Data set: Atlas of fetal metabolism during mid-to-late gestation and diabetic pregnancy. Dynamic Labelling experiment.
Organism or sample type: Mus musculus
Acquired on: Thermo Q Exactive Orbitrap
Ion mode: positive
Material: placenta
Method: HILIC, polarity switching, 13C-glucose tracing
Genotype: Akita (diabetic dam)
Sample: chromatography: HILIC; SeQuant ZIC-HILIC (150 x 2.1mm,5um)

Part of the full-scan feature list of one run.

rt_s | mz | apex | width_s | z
1488 | 128.9690 | 5.9e3 | 124 | -
1488 | 178.1334 | 5.6e3 | 162 | -
1488 | 234.9046 | 4.1e3 | 24 | -
1491 | 212.0841 | 3.9e3 | 45 | -
1491 | 134.0711 | 3.6e3 | 117 | -
1491 | 170.9498 | 3.3e3 | 110 | -
1491 | 215.1636 | 3.2e3 | 110 | -
1491 | 223.1687 | 3.1e3 | 59 | -
1491 | 253.1788 | 3.0e3 | 65 | -
1491 | 112.0956 | 3.0e3 | 31 | -
1491 | 140.0696 | 2.8e3 | 79 | -
1491 | 139.0860 | 2.6e3 | 62 | -
1491 | 199.0960 | 2.5e3 | 38 | -
1495 | 573.9489 | 3.5e3 | 59 | -
1495 | 301.1399 | 3.2e3 | 141 | -
1495 | 157.0852 | 3.1e3 | 59 | -
1495 | 149.0199 | 2.7e3 | 38 | -
1495 | 279.0999 | 2.1e3 | 69 | -
1498 | 321.0398 | 3.8e3 | 72 | -
1498 | 137.0708 | 3.3e3 | 21 | -
1498 | 169.1330 | 3.0e3 | 38 | -
1498 | 288.1434 | 2.7e3 | 41 | -
1502 | 482.4032 | 3.5e3 | 100 | -
1502 | 361.0320 | 3.4e3 | 107 | -
1502 | 700.7646 | 2.6e3 | 17 | -
1505 | 128.9483 | 3.9e4 | 76 | -
1505 | 112.1082 | 3.6e4 | 96 | -
1505 | 544.7951 | 2.8e3 | 31 | -
1505 | 149.0261 | 2.7e3 | 69 | -
1508 | 432.2366 | 3.2e3 | 38 | -
1508 | 117.0697 | 2.8e3 | 21 | -
1508 | 507.9776 | 2.6e3 | 31 | -
1508 | 605.3698 | 2.2e3 | 27 | -
1512 | 848.7177 | 5.4e3 | 127 | -
1512 | 718.8002 | 2.8e3 | 35 | -
1512 | 287.2208 | 2.1e3 | 31 | -
1515 | 79.0216 | 9.8e4 | 28 | -
1515 | 255.0682 | 7.8e3 | 196 | -
1515 | 771.7818 | 4.8e3 | 89 | -
1515 | 835.7537 | 3.8e3 | 103 | -
